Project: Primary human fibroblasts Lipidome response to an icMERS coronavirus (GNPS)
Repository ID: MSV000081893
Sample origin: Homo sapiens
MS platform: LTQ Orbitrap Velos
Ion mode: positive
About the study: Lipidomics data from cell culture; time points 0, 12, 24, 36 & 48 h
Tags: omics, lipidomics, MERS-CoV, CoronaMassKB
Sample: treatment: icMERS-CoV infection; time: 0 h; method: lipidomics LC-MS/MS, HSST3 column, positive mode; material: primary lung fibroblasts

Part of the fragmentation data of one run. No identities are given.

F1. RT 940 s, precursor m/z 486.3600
102.091 5
116.107 23
123.117 8
149.023 21
199.073 16
202.108 4
217.085 14
235.095 45
299.159 6
303.161 7
383.111 11
401.121 100
469.185 33
486.367 8

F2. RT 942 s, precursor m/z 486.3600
399.321 58
426.329 2
427.437 3
451.472 2
467.431 3
468.573 14
469.304 100

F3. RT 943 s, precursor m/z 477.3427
102.132 3
363.384 6
389.473 3
390.295 100
391.242 5
403.245 2
417.321 3
418.286 2
419.422 3
441.474 3
445.423 3
459.391 25
460.304 8

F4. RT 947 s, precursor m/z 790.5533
227.213 26
359.287 4
605.668 77
729.633 2
772.777 6
773.636 100
774.294 4

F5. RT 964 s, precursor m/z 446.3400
121.064 17
122.068 11
133.085 39
134.089 17
135.089 9
165.090 22
166.094 22
210.119 13
278.219 9
279.222 13
315.178 12
316.182 68
317.184 100
429.309 29

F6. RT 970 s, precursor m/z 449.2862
185.219 5
186.164 5
337.098 6
376.361 6
389.342 4
391.321 14
393.160 100
403.359 6
413.426 6
417.373 7
431.365 49
432.405 19
433.288 4
440.835 6

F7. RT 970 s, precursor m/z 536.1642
149.044 48
167.055 15
221.083 10
223.063 10
225.042 3
239.094 7
281.050 58
299.061 100
326.965 5
341.016 8
344.975 22
359.027 17
415.035 46
503.105 3

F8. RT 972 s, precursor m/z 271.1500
93.070 9
121.064 100
133.086 12
147.080 7
165.090 29
209.116 2

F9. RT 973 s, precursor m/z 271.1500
89.096 18
121.019 8
133.035 25
147.148 2
165.082 100
177.083 34
183.077 15
209.090 44
227.136 11
253.204 9

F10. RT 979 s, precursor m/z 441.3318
269.274 18
283.255 13
319.245 12
338.291 12
339.216 22
367.251 15
378.326 12
381.386 22
383.324 25
385.265 11
395.444 14
409.283 14
423.311 100
424.434 61

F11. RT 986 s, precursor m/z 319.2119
135.047 8
137.129 8
149.142 9
165.211 6
179.177 13
191.162 8
197.187 83
207.157 24
219.239 7
259.173 8
261.273 6
263.124 100
273.327 9
301.236 79

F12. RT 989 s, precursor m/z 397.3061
135.027 7
267.240 8
275.261 10
295.312 6
309.217 8
323.329 9
325.338 8
337.291 34
341.226 9
351.343 13
361.339 9
365.325 14
379.292 100
380.367 10

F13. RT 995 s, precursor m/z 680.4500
103.039 100
104.042 20
105.043 8
121.064 9
147.064 5
147.080 5
148.083 4
165.090 5
233.189 12
234.192 10
235.195 4
277.215 7
278.218 9
495.276 5

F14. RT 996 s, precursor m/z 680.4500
235.096 6
236.132 4
278.320 6
279.205 6
321.281 4
322.371 4
323.261 5
550.386 7
551.358 9
578.498 5
662.689 18
663.448 100
664.189 3
672.171 3

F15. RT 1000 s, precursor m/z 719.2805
111.043 5
133.085 5
157.971 3
160.095 3
184.073 15
201.112 4
210.910 3
242.241 3
255.228 5
283.016 5
357.147 9
371.161 100
385.177 14
496.098 3

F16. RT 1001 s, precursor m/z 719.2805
255.306 18
371.295 34
454.980 16
459.344 19
659.481 21
660.504 20
661.557 26
683.273 13
687.541 24
700.705 32
701.709 100
702.525 39
710.366 60
711.297 25

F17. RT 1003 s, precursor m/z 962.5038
209.143 5
493.384 68
777.489 100
825.927 2
903.062 3
918.977 2
926.607 3
944.429 11
945.687 31

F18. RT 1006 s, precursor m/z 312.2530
183.073 100
245.260 2
256.321 2
263.327 4
270.279 4
280.314 2
281.325 11
294.270 16
295.267 6

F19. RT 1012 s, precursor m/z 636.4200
103.039 100
104.042 21
105.043 9
121.064 11
122.068 5
147.065 5
147.080 5
165.090 7
233.189 12
234.192 9
235.196 5
277.215 10
278.218 9
279.221 5

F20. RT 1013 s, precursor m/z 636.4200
235.100 11
236.130 8
237.215 5
277.219 11
278.206 11
279.204 14
281.213 4
321.259 4
322.345 6
323.266 7
506.355 11
507.330 30
618.597 11
619.497 100

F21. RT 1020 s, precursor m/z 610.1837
149.044 16
167.055 5
221.083 25
227.200 8
239.094 16
266.998 3
281.050 12
285.009 26
299.061 21
344.975 5
355.069 100
400.984 10
415.035 11
418.994 8

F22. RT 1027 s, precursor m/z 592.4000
103.039 100
104.042 24
105.043 11
121.064 13
122.068 6
147.080 6
165.090 7
166.094 4
233.189 11
234.192 10
235.196 5
277.215 8
278.218 8
279.221 7

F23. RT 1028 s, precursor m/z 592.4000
209.045 6
235.166 14
236.144 10
277.201 12
278.179 13
279.154 15
321.171 9
322.222 9
323.214 11
461.258 8
462.265 33
463.241 58
574.354 12
575.419 100

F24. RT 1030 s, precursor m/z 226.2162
109.118 5
127.157 5
150.199 19
151.108 6
155.140 5
166.114 44
167.159 100
168.070 12
169.133 7
184.191 8
191.220 26
208.219 91
209.224 72
209.967 7

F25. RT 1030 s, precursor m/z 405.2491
135.066 3
219.123 3
220.107 2
291.193 20
303.181 100
321.191 10
375.250 59
405.249 3

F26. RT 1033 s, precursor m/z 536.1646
147.065 3
149.044 54
167.055 16
221.083 11
223.063 11
225.042 3
239.094 6
281.050 62
299.061 100
326.964 5
341.017 9
344.975 21
359.027 17
415.035 47

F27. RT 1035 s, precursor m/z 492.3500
363.373 4
364.366 3
380.379 2
405.266 100
406.182 3
432.463 2
456.446 2
460.452 3
474.449 9
475.395 7
483.853 14

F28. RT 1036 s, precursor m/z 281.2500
123.122 4
151.101 4
155.140 4
169.165 8
179.154 5
189.199 3
207.157 7
221.252 5
223.267 9
225.245 8
235.250 11
245.250 27
263.262 100
264.250 9

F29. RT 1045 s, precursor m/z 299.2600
167.134 7
199.129 25
215.188 6
239.175 12
241.136 8
243.163 13
253.279 27
257.119 19
263.130 13
264.268 27
267.304 10
271.245 91
281.261 100
282.212 76

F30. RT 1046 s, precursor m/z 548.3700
103.039 100
104.042 22
105.043 11
121.064 9
147.065 7
165.090 17
166.094 10
233.189 7
277.215 13
278.218 12
279.222 12
419.217 11
505.231 9
548.370 21

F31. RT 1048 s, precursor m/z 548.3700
165.130 9
209.086 7
235.137 16
236.126 13
277.203 12
278.183 16
279.166 13
322.223 7
417.299 26
418.271 92
419.252 93
505.322 10
530.422 48
531.420 100

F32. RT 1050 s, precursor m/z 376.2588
260.231 21
274.241 21
275.152 54
291.249 42
292.232 69
293.273 35
302.296 17
318.274 24
319.330 20
331.335 12
341.248 35
344.313 13
358.305 100
359.251 48

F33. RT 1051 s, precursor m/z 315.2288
151.115 12
195.208 13
203.215 11
209.233 10
217.138 9
231.289 13
241.226 10
245.307 27
257.293 10
259.119 17
269.250 17
279.291 17
297.280 100
298.343 27

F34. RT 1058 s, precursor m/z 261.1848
135.096 29
139.162 6
149.090 59
151.195 6
163.118 49
175.224 8
177.093 90
191.135 37
205.156 41
215.143 8
217.182 13
219.177 12
233.221 7
243.146 100

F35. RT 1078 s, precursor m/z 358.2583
133.141 10
228.226 13
246.192 35
281.281 10
298.280 19
302.365 25
309.227 90
313.346 17
315.239 11
320.313 100
322.241 21
323.339 17
340.293 89
341.227 93

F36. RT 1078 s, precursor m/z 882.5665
123.116 11
166.158 15
184.169 59
216.122 23
285.179 14
298.200 45
302.195 10
385.267 21
467.345 22
499.299 27
581.377 22
668.445 20
782.477 20
882.564 100

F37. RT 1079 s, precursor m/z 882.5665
298.161 46
385.263 15
467.418 74
499.377 39
581.404 100
582.015 5
668.570 42
742.617 7
750.599 27
782.564 73
795.638 31
829.730 5
864.781 22
865.697 42

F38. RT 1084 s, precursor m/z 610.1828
149.044 47
167.055 12
221.083 49
225.042 7
239.094 34
266.998 13
281.050 29
285.009 100
299.061 46
344.975 15
355.069 82
400.983 24
415.035 7
418.994 16

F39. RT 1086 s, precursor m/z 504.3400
103.039 100
104.042 27
105.043 15
108.044 5
121.064 12
122.068 6
165.090 15
166.094 10
209.116 7
210.119 6
278.218 7
279.222 10
375.190 12
504.334 10

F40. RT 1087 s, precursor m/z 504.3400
209.108 3
210.156 3
235.134 4
236.203 4
237.205 3
279.283 3
323.307 4
361.405 2
363.331 8
373.273 15
374.247 56
375.247 72
486.378 20
487.404 100

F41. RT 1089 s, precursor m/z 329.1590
183.148 19
187.057 44
207.252 9
213.128 18
217.158 12
251.065 29
252.951 49
255.115 12
268.271 46
269.174 46
273.053 100
283.277 12
311.194 87
312.280 13

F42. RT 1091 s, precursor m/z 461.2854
321.356 16
347.340 9
348.276 49
349.342 23
387.224 21
389.306 11
401.375 9
403.288 11
404.264 9
405.192 29
429.289 18
443.310 100
444.296 38
446.426 11

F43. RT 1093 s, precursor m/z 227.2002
135.092 5
142.049 4
149.177 5
165.101 5
167.162 11
168.162 7
169.063 33
181.180 18
183.209 5
185.070 5
191.246 41
195.192 4
199.047 7
209.105 100

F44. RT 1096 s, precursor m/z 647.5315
140.127 4
396.370 5
460.491 4
461.419 2
508.488 65
526.618 9
534.618 6
535.486 100
536.446 3
547.380 5
587.457 2
600.641 32
629.683 16
630.641 5

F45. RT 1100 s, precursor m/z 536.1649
147.065 3
149.044 54
167.055 16
221.083 10
223.063 10
225.042 4
239.094 6
281.050 59
299.061 100
326.964 5
341.017 9
344.975 21
359.027 15
415.035 43

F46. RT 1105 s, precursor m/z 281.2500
137.090 4
169.150 3
179.120 3
206.162 3
207.049 9
221.236 3
223.147 8
235.279 14
239.256 5
245.207 19
249.238 3
253.222 2
263.208 100
264.139 6

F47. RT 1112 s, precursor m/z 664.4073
156.961 27
229.042 4
271.075 19
385.264 3
551.454 7
552.492 8
573.491 4
607.479 5
608.451 35
614.502 11
615.403 100
632.634 4
646.490 5
647.497 22

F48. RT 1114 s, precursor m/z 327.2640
169.134 100
177.180 5
214.204 14
225.188 9
239.193 4
251.021 20
253.213 8
267.186 14
268.296 3
285.303 10
291.315 6
295.298 4
309.278 40
310.308 4

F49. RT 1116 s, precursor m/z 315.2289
133.047 22
165.049 35
177.143 12
189.233 16
193.175 12
209.138 51
227.225 12
233.077 18
245.140 12
255.213 12
259.174 17
271.311 14
297.138 100
298.301 11

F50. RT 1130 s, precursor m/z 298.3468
152.111 1
166.215 1
239.239 1
242.283 1
249.195 1
252.232 2
256.319 1
262.286 4
263.296 2
266.303 2
270.311 22
280.267 18
281.230 7
298.350 100

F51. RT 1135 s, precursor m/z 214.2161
98.133 3
112.138 4
128.088 3
141.107 2
144.169 2
158.061 100
161.115 14
172.200 13
172.915 3
195.223 4
196.231 34
197.170 39

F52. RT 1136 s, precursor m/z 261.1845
135.152 14
149.055 39
163.065 11
165.115 7
175.166 9
177.142 22
189.192 6
191.144 55
203.194 28
205.114 51
219.217 14
233.171 7
243.169 100
244.165 7

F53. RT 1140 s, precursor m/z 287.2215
135.153 12
149.087 13
163.114 17
165.114 10
177.214 17
215.211 9
217.258 22
227.079 16
229.245 10
231.199 27
243.217 12
255.152 23
259.139 9
269.201 100

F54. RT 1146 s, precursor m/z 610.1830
149.044 49
167.055 15
221.083 50
225.042 7
239.094 32
266.998 13
281.050 29
285.009 100
299.061 49
344.975 17
355.068 75
400.983 25
415.035 6
418.994 18

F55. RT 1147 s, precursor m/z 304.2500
91.054 60
135.080 30
161.131 12
212.236 100
246.185 17
248.163 13
256.265 7
286.221 24

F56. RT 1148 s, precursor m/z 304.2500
122.082 9
140.146 8
169.174 7
193.159 7
202.173 11
206.060 12
230.244 8
247.228 13
248.305 14
258.255 9
269.185 14
276.301 7
286.335 85
287.263 100

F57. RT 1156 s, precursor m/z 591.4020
291.256 2
479.520 2
531.412 5
532.408 4
533.386 100
556.477 2
559.526 2
573.504 16
574.448 68
582.917 2

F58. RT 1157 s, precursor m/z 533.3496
403.377 24
421.358 12
457.403 13
459.458 18
473.451 28
474.327 9
475.427 34
477.376 27
489.473 21
497.373 30
498.380 9
501.376 25
515.460 100
516.385 72

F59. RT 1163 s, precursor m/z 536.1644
149.044 62
167.055 18
221.083 12
223.063 8
225.042 8
239.094 7
281.050 58
299.061 100
326.964 7
341.017 6
344.975 32
355.068 3
359.027 13
415.035 19

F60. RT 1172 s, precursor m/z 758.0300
149.044 65
167.055 19
184.072 16
221.083 38
225.042 33
239.094 24
281.050 51
299.061 100
340.003 22
341.016 35
344.974 23
355.068 41
359.027 69
415.035 45

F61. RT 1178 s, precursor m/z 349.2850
151.176 10
189.165 6
223.256 6
233.236 11
247.246 10
251.209 7
285.332 10
291.284 13
293.347 8
303.299 14
313.365 17
317.302 27
331.311 100
332.286 8

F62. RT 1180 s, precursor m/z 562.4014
281.290 10
282.249 7
419.154 7
450.552 15
500.946 8
501.818 6
504.530 12
527.479 8
530.451 6
532.520 5
544.305 53
545.453 100
553.607 95
554.456 12

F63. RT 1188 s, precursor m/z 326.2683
284.294 25
298.309 100

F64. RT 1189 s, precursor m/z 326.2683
183.066 100
183.920 2
267.279 4
270.206 4
284.312 17
291.262 7
294.268 4
298.311 88
299.029 4
308.309 31
309.256 31

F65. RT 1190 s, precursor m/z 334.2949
83.075 10
85.110 11
99.114 4
111.143 8
113.047 31
123.045 4
131.040 100
149.135 6
193.235 4
211.157 5
278.291 5
299.264 5
316.291 30
317.328 31

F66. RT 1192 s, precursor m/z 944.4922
493.332 6
549.298 4
569.413 6
623.550 4
643.470 6
741.562 5
759.522 7
777.454 12
815.526 3
859.715 2
909.522 15
927.507 100

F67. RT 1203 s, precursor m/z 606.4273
265.323 26
267.299 13
283.287 12
321.308 11
492.551 16
493.483 64
494.513 35
521.431 17
546.198 18
571.604 12
574.549 12
588.461 100
589.502 68
597.915 14

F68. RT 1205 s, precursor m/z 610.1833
149.044 52
167.055 14
221.083 50
225.042 8
239.094 31
266.998 13
281.050 27
285.009 100
299.061 50
344.975 16
355.069 78
400.984 25
415.036 6
418.994 17

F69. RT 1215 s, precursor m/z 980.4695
209.240 7
227.136 18
281.151 7
309.361 13
493.397 92
511.318 27
737.553 19
777.487 100
781.578 16
795.485 71
950.382 7
962.405 10
963.463 42
964.438 6

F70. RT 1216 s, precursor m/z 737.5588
519.414 9
639.510 14
649.667 9
650.577 32
661.642 11
677.510 15
679.560 16
681.652 10
691.554 11
701.605 11
719.537 50
720.571 67
721.561 10
737.557 100

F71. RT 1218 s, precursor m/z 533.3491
269.285 8
345.413 10
421.390 29
445.476 9
473.455 34
475.427 14
476.502 10
477.416 67
489.509 8
501.375 8
514.758 24
515.506 100
516.368 40
524.974 67

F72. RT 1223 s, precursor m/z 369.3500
197.161 10
225.231 7
247.211 13
281.079 9
309.290 39
311.359 6
313.252 18
323.331 11
327.241 38
333.290 12
337.226 8
351.328 100
352.295 22
354.424 9

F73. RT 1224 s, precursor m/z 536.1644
147.065 3
149.044 51
167.055 13
221.084 10
223.063 10
225.042 4
239.094 7
281.050 58
299.061 100
326.965 4
341.017 8
344.975 20
359.028 16
415.035 47

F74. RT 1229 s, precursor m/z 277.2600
109.081 19
132.065 15
137.085 20
146.105 44
149.075 18
151.066 19
161.166 16
165.153 19
179.159 17
193.172 22
203.035 26
221.162 32
235.165 19
259.171 100

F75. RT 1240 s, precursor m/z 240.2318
86.093 8
100.085 76
114.137 8
141.093 28
164.181 19
170.153 7
180.165 12
181.122 100
182.068 13
204.208 7
205.228 11
212.215 8
222.213 66
223.210 37

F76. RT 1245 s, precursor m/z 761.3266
184.027 35
281.118 8
282.083 6
283.218 11
284.095 6
309.331 6
504.250 7
505.260 7
506.195 11
576.577 8
648.607 5
743.393 18
744.277 52
752.687 100

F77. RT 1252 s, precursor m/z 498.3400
104.107 49
105.110 19
106.111 3
184.073 100
185.076 43
186.077 34
441.216 3
442.218 16
480.334 16

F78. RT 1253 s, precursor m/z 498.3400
104.061 4
105.129 2
184.065 15
185.031 7
186.046 5
442.281 7
478.448 4
479.440 10
480.414 100
481.402 5

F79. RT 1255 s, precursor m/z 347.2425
191.168 4
193.160 3
207.116 4
221.161 2
225.215 7
235.124 22
245.230 2
263.220 3
289.328 3
291.125 100
311.346 3
312.384 2
329.262 51
330.254 8

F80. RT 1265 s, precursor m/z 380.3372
320.330 2
344.376 4
348.352 3
352.377 2
362.340 36
363.335 100

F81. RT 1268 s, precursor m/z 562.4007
392.387 7
475.573 7
496.351 7
499.329 8
502.415 10
503.422 14
504.411 9
526.583 8
527.354 6
530.535 10
543.496 11
544.697 100
545.441 20
550.589 8

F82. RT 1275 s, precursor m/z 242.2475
144.173 11
154.113 6
156.192 13
169.100 12
183.219 21
196.221 16
200.241 8
206.188 17
207.110 9
210.222 12
212.156 8
224.164 100
225.177 38
225.985 17

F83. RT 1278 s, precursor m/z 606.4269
184.070 12
247.279 13
266.296 18
309.353 23
467.667 12
493.526 41
494.431 21
521.427 28
548.445 23
551.304 16
588.550 100
589.408 54
595.105 24
598.009 26

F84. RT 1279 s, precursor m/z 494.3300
269.245 4
346.343 5
434.345 3
436.438 5
438.390 2
458.524 2
459.403 3
462.226 2
475.803 3
476.431 24
477.364 100
478.306 3

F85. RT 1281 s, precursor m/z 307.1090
181.212 2
223.160 3
237.159 4
249.299 2
251.034 100
251.858 3
261.267 3
289.247 16

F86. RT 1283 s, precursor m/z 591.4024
440.472 2
531.468 3
533.396 100
573.454 6
574.518 12

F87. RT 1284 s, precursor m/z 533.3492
255.268 100
421.391 16
457.429 7
472.532 6
473.465 22
474.490 8
475.479 19
477.289 67
497.513 7
501.523 10
514.734 17
515.493 73
516.499 25
524.484 19

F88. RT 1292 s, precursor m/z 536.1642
149.044 51
167.055 16
221.083 10
223.063 10
225.042 3
239.093 6
281.050 60
299.061 100
326.964 5
341.016 8
344.975 22
359.027 15
415.035 45
503.105 3

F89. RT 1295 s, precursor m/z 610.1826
149.044 19
167.055 6
221.083 28
225.042 3
239.094 19
266.998 5
281.050 14
285.009 34
299.061 24
344.975 7
355.068 100
400.983 13
415.035 9
418.994 8

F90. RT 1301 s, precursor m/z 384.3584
95.085 10
109.101 10
117.091 28
121.064 28
123.116 12
165.090 24
227.127 14
255.158 34
324.289 10
324.328 19
328.082 12
348.286 100
366.336 76
384.358 61

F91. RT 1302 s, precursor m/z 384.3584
227.132 42
255.166 36
299.273 5
311.314 5
321.272 4
325.732 5
328.331 7
339.332 8
340.341 5
348.307 19
349.355 18
356.364 5
366.372 100
367.317 85
